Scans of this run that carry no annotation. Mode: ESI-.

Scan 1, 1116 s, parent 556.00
Major: m/z 556.0000

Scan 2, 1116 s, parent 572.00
Major: m/z 572.0000

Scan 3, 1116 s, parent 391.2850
Major: m/z 391.2850

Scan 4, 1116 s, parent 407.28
Major: m/z 407.2800

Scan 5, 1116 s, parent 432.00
Major: m/z 432.0000

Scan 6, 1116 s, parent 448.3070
Major: m/z 448.3070

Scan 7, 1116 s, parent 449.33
Major: m/z 449.3300

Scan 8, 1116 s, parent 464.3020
Major: m/z 464.3020

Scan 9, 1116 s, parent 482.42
Major: m/z 482.4200
Minor: m/z 79.9580

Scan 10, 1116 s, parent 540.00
Major: m/z 540.0000

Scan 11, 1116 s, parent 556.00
Major: m/z 556.0000

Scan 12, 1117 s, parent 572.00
Major: m/z 572.0000

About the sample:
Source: Mus musculus
MS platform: Thermo TSQ Quantiva
Method: bile acid analysis, targeted LC-MS
Material: Gallbladder
Genotype: wild type (TCF7L2 LoxP/LoxP control)
Treatment: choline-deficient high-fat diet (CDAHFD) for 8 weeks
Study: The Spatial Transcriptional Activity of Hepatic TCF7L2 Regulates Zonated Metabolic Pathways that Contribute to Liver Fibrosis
